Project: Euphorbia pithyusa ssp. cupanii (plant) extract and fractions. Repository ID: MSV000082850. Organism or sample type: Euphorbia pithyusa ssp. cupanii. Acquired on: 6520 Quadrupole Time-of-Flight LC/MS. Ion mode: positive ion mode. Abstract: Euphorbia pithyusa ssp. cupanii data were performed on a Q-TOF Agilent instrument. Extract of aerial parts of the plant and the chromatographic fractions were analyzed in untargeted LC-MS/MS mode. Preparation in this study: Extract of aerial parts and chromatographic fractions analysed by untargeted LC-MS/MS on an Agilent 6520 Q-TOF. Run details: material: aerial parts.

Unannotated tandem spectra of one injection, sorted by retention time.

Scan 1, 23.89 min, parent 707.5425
79.0238(85)
183.1102(57)
207.1098(85)
223.1408(92)
253.1143(98)
319.2338(84)
322.1484(100)
335.1578(88)
337.2455(61)
405.2342(90)
423.2472(88)
435.2448(77)
559.3688(79)
577.3775(98)

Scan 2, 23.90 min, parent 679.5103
79.0242(90)
79.0328(39)
95.0213(30)
135.0136(63)
141.1355(100)
198.0593(61)
211.0659(74)
390.2442(28)
391.1830(27)
591.3983(70)
629.4838(52)
637.9014(31)
645.4702(37)
647.4411(32)

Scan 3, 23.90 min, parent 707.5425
139.0462(74)
211.0709(41)
263.1384(97)
279.1293(48)
319.2350(88)
335.1592(64)
337.2111(46)
405.2728(60)
423.2473(100)
435.2442(39)
435.2791(53)
559.3698(95)
559.3840(45)
577.3836(87)

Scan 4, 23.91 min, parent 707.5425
139.0526(100)
153.0693(36)
195.1184(31)
207.1168(78)
263.1477(62)
279.1418(61)
335.1711(40)
405.2504(34)
423.2618(69)
435.2651(50)
435.2958(35)
559.3957(37)
577.3978(94)
577.4150(39)

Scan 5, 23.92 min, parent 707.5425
138.0368(35)
162.1098(51)
207.1082(74)
223.1385(53)
263.1356(90)
295.1629(33)
322.1463(37)
335.1526(58)
337.2433(52)
423.2438(100)
435.2433(39)
504.3829(33)
559.3643(76)
577.3742(81)

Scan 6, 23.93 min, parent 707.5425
55.0639(34)
67.0673(37)
183.1168(33)
207.1185(48)
233.2091(32)
253.1258(35)
263.1467(97)
295.1748(32)
335.1713(47)
405.2539(39)
423.2643(100)
465.3103(47)
559.3907(56)
577.4034(100)

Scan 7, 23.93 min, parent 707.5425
138.0423(62)
139.0518(45)
139.1286(28)
207.1185(100)
223.1493(55)
251.1477(32)
253.1262(69)
263.1467(50)
322.1605(70)
335.1692(29)
423.2622(92)
435.2587(47)
559.3895(58)
577.4036(38)

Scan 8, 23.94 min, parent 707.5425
139.0457(27)
162.1115(27)
223.1416(46)
263.1385(61)
279.1304(34)
294.1536(29)
322.1482(39)
335.1525(34)
405.2709(28)
423.2441(82)
559.3625(30)
559.3757(30)
577.3745(100)
577.3929(33)

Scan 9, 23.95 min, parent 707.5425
121.1099(58)
139.0465(48)
263.1343(46)
293.1444(34)
322.1484(31)
335.1545(57)
378.2425(52)
405.2317(31)
423.2461(51)
435.2455(100)
435.2775(48)
559.3685(77)
577.3808(81)
577.4030(39)

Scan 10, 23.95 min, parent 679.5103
71.0937(31)
209.1244(40)
237.1204(78)
313.2849(35)
317.1453(37)
333.2152(52)
337.2100(28)
349.8109(30)
389.2394(33)
394.2748(29)
407.2852(79)
519.3708(100)
591.3944(48)
645.4761(57)

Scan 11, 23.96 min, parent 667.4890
67.0632(80)
81.0789(50)
253.1165(29)
301.2186(42)
322.1795(28)
347.1955(26)
351.2225(31)
429.2718(100)
429.2920(24)
485.3318(43)
485.3489(23)
581.3726(43)
601.4326(27)
621.4125(34)

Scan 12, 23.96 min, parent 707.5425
138.0445(36)
139.0491(30)
207.1184(38)
209.1311(31)
253.1258(45)
263.1449(100)
335.1725(39)
363.2412(30)
423.2644(50)
435.2623(32)
447.2628(72)
559.3926(63)
577.3922(43)
577.4058(42)

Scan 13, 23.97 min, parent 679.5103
135.0927(34)
211.0757(44)
313.2990(100)
333.2284(53)
335.2063(30)
335.2783(30)
407.3025(73)
518.4279(27)
519.3971(68)
533.4022(40)
573.4069(48)
591.4230(52)
629.4999(41)
645.5028(53)

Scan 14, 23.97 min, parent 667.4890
83.0986(56)
138.0449(46)
147.1324(33)
253.1269(43)
263.1867(32)
333.2281(78)
335.2838(48)
357.2621(32)
391.2751(52)
429.2927(100)
429.3110(49)
485.3508(48)
621.4426(100)
621.4640(49)

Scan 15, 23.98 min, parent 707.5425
127.1256(44)
169.0638(46)
211.0775(59)
251.1102(33)
253.1262(45)
309.1567(55)
378.2647(83)
407.2444(40)
423.2687(66)
435.2645(48)
447.2644(100)
479.3271(41)
559.3915(74)
577.4064(71)

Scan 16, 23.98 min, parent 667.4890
57.0796(50)
79.0282(42)
85.0771(100)
105.0847(86)
105.0914(45)
138.0437(41)
155.0497(61)
335.2873(79)
349.2245(50)
387.2374(88)
429.2877(75)
485.3483(52)
541.3850(46)
581.4097(83)

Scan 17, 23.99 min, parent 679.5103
79.0274(100)
121.0412(89)
138.0454(68)
138.0556(37)
139.0528(39)
207.1196(47)
223.1509(81)
263.1486(31)
407.3025(63)
519.3948(81)
519.4124(59)
533.4137(85)
591.4208(51)
645.5052(81)

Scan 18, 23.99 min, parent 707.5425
151.0524(25)
207.1177(44)
239.1118(19)
263.1472(35)
335.1667(29)
349.2053(19)
375.2774(19)
405.2485(23)
423.2631(59)
435.2627(20)
446.2576(18)
447.2660(100)
559.3932(50)
577.4000(64)

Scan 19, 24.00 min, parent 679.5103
69.0821(32)
138.0435(36)
211.0768(81)
249.1665(32)
277.1677(27)
293.1955(29)
313.3053(38)
407.3094(74)
519.3984(100)
519.4194(26)
545.4105(28)
591.4178(43)
629.5076(30)
645.5034(41)

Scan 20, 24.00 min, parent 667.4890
55.0647(35)
109.1143(28)
147.1323(41)
211.0732(29)
212.0858(26)
288.1880(42)
429.2876(100)
429.3136(40)
541.3786(48)
541.4000(24)
579.4323(58)
581.4143(94)
621.4482(62)
635.4705(27)

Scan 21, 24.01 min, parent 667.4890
83.0629(41)
107.0246(32)
207.1198(53)
211.0785(50)
219.1193(61)
231.1617(29)
303.2257(34)
321.2291(37)
322.2015(36)
357.2605(34)
429.2907(50)
443.3090(35)
581.4118(100)
621.4473(77)

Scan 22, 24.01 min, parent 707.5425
57.0433(6)
207.1204(7)
209.1346(5)
263.1483(14)
295.1721(5)
319.2475(15)
335.1687(7)
377.2177(6)
419.2651(7)
447.2625(100)
447.2801(24)
447.3032(10)
559.3924(10)
577.4044(15)

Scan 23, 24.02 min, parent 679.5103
57.0443(38)
139.0533(24)
195.1240(28)
207.1206(18)
223.1505(16)
225.0969(28)
313.2973(18)
333.2306(18)
517.4211(35)
519.3950(100)
519.4190(30)
520.4019(22)
533.4113(31)
558.4178(17)

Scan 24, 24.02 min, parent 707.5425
207.1100(22)
237.1228(9)
263.1351(13)
319.2346(8)
377.1979(9)
391.2511(7)
393.2705(5)
435.2450(7)
447.2441(100)
447.2780(10)
447.3011(6)
448.2462(11)
559.3626(22)
577.3796(33)

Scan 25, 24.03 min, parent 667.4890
207.1106(22)
211.0692(43)
287.1693(28)
307.1614(19)
333.2230(25)
335.2679(20)
357.2548(19)
429.2590(22)
457.2933(30)
485.2993(20)
539.3817(45)
539.4034(21)
581.3885(68)
621.4207(100)

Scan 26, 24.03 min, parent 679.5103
79.0237(46)
207.1093(19)
221.1233(18)
288.1939(23)
351.2362(12)
448.2989(14)
463.3477(15)
517.3980(24)
519.3734(100)
519.3934(28)
520.3770(19)
546.3948(15)
592.3984(15)
645.4738(48)

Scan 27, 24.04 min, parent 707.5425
183.1520(5)
207.1196(11)
263.1472(14)
319.2475(5)
335.1724(5)
375.2774(5)
377.2211(4)
447.2634(100)
447.2851(17)
447.3016(12)
447.3227(5)
559.3944(13)
577.4016(16)
577.4180(10)

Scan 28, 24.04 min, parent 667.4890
101.0743(19)
135.1314(24)
138.0446(21)
247.1529(32)
307.2142(19)
333.2277(21)
371.2440(20)
471.3398(29)
539.3963(26)
541.3758(59)
541.4014(19)
581.4161(100)
581.4334(36)
621.4493(63)

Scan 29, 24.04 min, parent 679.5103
119.1012(8)
139.0515(16)
161.1096(8)
221.1340(14)
263.1460(17)
295.1726(8)
313.2970(15)
477.3843(11)
517.4105(11)
517.4278(9)
519.3961(100)
519.4385(11)
533.4158(19)
645.4884(8)

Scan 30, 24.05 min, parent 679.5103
79.0274(26)
167.0858(17)
207.1203(30)
245.1346(14)
263.1495(25)
313.2980(23)
333.2273(23)
335.1685(14)
335.2814(34)
407.3013(16)
517.4219(40)
519.3943(100)
533.4115(51)
645.5015(19)

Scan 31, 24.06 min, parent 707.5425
55.0287(6)
207.1195(5)
237.1295(6)
263.1460(13)
266.1280(5)
319.2453(5)
337.2588(4)
435.2627(7)
447.2625(100)
447.2979(14)
447.3201(4)
559.3895(10)
577.4028(11)
578.4060(6)

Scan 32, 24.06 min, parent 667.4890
267.1415(20)
335.2800(21)
361.2261(19)
377.2153(19)
409.2977(20)
485.3183(34)
499.3697(27)
539.4022(37)
541.3804(100)
541.4067(19)
581.4144(77)
581.4498(18)
610.4526(27)
621.4461(97)

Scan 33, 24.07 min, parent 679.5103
139.0466(17)
207.1095(24)
211.0687(13)
263.1362(24)
277.1530(25)
407.2848(25)
517.3956(25)
519.3757(100)
519.3973(32)
520.3848(15)
533.3894(31)
533.4056(13)
558.3999(14)
645.4789(22)

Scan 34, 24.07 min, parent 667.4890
93.0796(12)
247.1423(12)
335.2679(20)
335.2829(11)
511.3475(12)
539.3753(17)
541.3607(100)
541.3801(27)
541.4061(12)
581.3892(56)
591.4152(15)
621.4205(47)
621.4426(12)
621.9501(15)

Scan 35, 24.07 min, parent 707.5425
263.1354(20)
263.1543(5)
377.2057(9)
435.2487(10)
447.2465(100)
447.2688(20)
447.2878(6)
488.3575(4)
501.2880(7)
559.3698(18)
559.3889(6)
577.3792(35)
577.3986(13)
577.4168(5)

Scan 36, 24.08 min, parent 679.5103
71.0231(9)
119.0560(8)
121.1096(12)
207.1090(24)
263.1358(18)
449.3360(9)
517.3937(31)
519.3726(100)
519.4166(11)
520.3708(10)
533.3871(29)
533.4099(8)
545.3887(13)
645.4717(42)

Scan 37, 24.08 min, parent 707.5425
125.1055(17)
195.1098(10)
221.2001(8)
391.2201(9)
410.3789(7)
447.2441(100)
447.2607(33)
466.2974(6)
511.8288(7)
533.3223(6)
559.3691(33)
559.3984(7)
577.3711(14)
577.3868(11)

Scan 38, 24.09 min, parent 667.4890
211.0634(17)
238.1158(20)
343.1972(17)
359.1893(16)
416.2244(14)
427.3251(12)
485.3327(16)
541.3560(100)
541.3996(9)
580.4128(14)
581.3878(52)
581.4047(24)
621.4174(28)
621.4375(14)

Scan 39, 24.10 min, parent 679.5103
79.0240(10)
83.0571(12)
207.1105(16)
209.0845(8)
221.1252(10)
235.1350(9)
263.1359(41)
277.1498(9)
333.2137(12)
335.1607(9)
517.3985(20)
519.3758(100)
533.3875(35)
645.4775(32)

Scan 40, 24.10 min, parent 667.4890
151.0462(46)
207.1075(64)
207.1182(13)
219.9946(15)
335.1596(30)
387.2181(14)
471.3147(28)
489.3257(17)
541.3405(16)
541.3590(100)
541.3805(25)
581.3939(25)
621.4156(24)
621.4315(20)

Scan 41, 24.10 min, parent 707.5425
107.0944(14)
139.0456(42)
207.1071(14)
294.1524(25)
294.1646(14)
311.1573(13)
319.2361(20)
418.2470(14)
447.2491(100)
447.3022(11)
547.3693(12)
559.3686(44)
577.3755(49)
577.4010(21)

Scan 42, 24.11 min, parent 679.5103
97.0783(9)
138.0450(11)
207.1166(24)
313.2983(20)
407.2976(10)
449.3560(12)
517.4138(19)
519.3965(100)
519.4183(27)
519.4440(12)
533.4125(25)
533.4306(11)
629.5079(7)
645.5045(8)

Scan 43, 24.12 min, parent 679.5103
57.0778(12)
85.1096(15)
207.1115(25)
279.1314(12)
320.1654(12)
347.1528(12)
349.1661(11)
407.2816(12)
517.3957(13)
519.3710(100)
519.4125(14)
533.3856(27)
545.3826(16)
645.4740(15)

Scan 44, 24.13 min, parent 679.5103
138.0466(12)
177.1064(14)
207.1198(16)
207.1374(13)
263.1460(33)
313.2980(12)
333.2244(24)
407.3037(12)
517.4057(19)
519.3939(100)
519.4185(19)
533.4119(39)
535.3894(12)
573.4088(13)

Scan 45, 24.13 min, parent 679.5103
71.0951(12)
139.0459(26)
221.1210(11)
263.1364(14)
333.2144(18)
517.3548(13)
517.3955(25)
519.3730(100)
519.3916(36)
519.4135(26)
520.3794(27)
533.3842(22)
645.4733(11)
646.4792(20)

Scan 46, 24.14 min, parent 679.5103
79.0256(13)
135.1275(12)
139.0466(28)
207.1117(17)
331.1973(11)
377.2781(11)
407.2991(12)
499.3912(13)
517.3983(15)
519.3749(100)
533.3895(42)
558.3973(24)
645.4837(11)
679.5095(15)

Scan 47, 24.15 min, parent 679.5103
57.0423(41)
153.0611(29)
207.1105(63)
211.0637(19)
267.1295(28)
459.3159(21)
463.3510(25)
477.3540(17)
518.3925(22)
519.3762(100)
519.3961(33)
519.4175(18)
533.3850(21)
545.3895(20)

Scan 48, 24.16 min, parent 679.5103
71.0938(28)
221.1238(18)
285.1605(34)
285.1773(17)
317.1515(38)
377.2012(24)
407.2935(24)
447.2834(24)
461.2940(18)
519.3776(100)
519.3995(42)
533.3893(32)
645.4774(35)
679.5189(51)

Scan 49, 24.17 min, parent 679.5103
81.0806(35)
389.2371(38)
423.2844(50)
425.2273(16)
445.2713(21)
445.2846(15)
519.3783(100)
519.4047(38)
533.3976(35)
559.4284(35)
629.4852(35)
629.5129(22)
631.2458(17)
645.4777(61)

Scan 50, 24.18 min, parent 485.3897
57.0794(100)
100.9445(8)
148.1921(6)
333.3901(12)
333.4052(6)
356.2519(26)
356.2635(17)
465.7034(11)
485.3873(20)

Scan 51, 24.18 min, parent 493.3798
69.0809(89)
69.0978(15)
83.0226(100)
83.0397(24)
83.0492(9)
107.0990(13)
107.1479(13)
154.9151(16)
367.8765(7)
380.9368(35)
408.4493(11)
456.0161(8)
469.7484(11)
469.7652(9)

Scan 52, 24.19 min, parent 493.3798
71.0968(46)
71.1023(23)
95.9318(8)
139.1260(6)
205.2112(100)
205.2518(14)
205.2607(7)
345.1958(9)
473.7436(4)
473.7586(3)

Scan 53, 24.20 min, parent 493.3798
57.0787(39)
57.0858(25)
67.0667(26)
135.1344(63)
135.1430(32)
152.0880(49)
350.8716(25)
373.3328(100)
373.6722(19)
433.3551(96)
433.3711(44)
435.2411(26)
453.1094(29)
475.2491(67)

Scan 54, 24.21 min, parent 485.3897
110.9377(13)
189.8075(20)
189.8243(5)
371.0691(8)
392.0536(8)
392.0668(4)
448.5414(5)
449.1995(13)
472.0617(11)
485.3899(100)

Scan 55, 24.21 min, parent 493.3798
67.0640(59)
67.0761(22)
79.0972(40)
85.1126(57)
97.0774(67)
97.0968(13)
123.1314(100)
123.1501(20)
264.8801(27)
283.6939(23)
301.3078(51)
302.1909(37)
302.2115(14)
493.3748(51)

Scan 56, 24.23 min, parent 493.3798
81.0816(100)
81.0995(19)
81.1051(10)
95.0999(43)
95.1056(32)
95.1186(9)
107.1002(37)
107.1205(6)
109.1179(28)
123.0931(8)
219.2299(67)
219.2605(9)
219.2714(8)
374.3651(18)

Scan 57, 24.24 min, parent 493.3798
97.0786(100)
97.1003(13)
97.1147(81)
97.1214(60)
97.1348(11)
109.0414(61)
113.1470(9)
155.1386(30)
245.8118(11)
318.1651(10)
344.0246(14)
433.3545(58)
433.3887(11)
458.2943(9)

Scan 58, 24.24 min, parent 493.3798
81.0823(100)
81.0884(52)
81.1012(14)
283.2031(45)
283.2342(7)
306.9477(17)
363.4194(14)
363.4394(10)
375.8042(4)
433.3503(64)
433.3711(14)
433.3847(12)

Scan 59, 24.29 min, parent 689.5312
71.0966(15)
242.7482(7)
269.1331(12)
295.1753(22)
319.2487(18)
335.1719(11)
375.2766(45)
375.3030(8)
559.3900(100)
559.4102(30)
559.4399(11)
559.6057(10)
559.9357(8)
560.3849(9)

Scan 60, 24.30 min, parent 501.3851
111.0530(100)
111.0789(18)
111.0877(7)
121.0331(30)
121.0439(11)
198.9232(21)
198.9404(6)
246.0651(29)
444.9911(46)
445.0299(9)
445.0461(5)
469.1768(49)
469.2307(6)
501.3815(7)
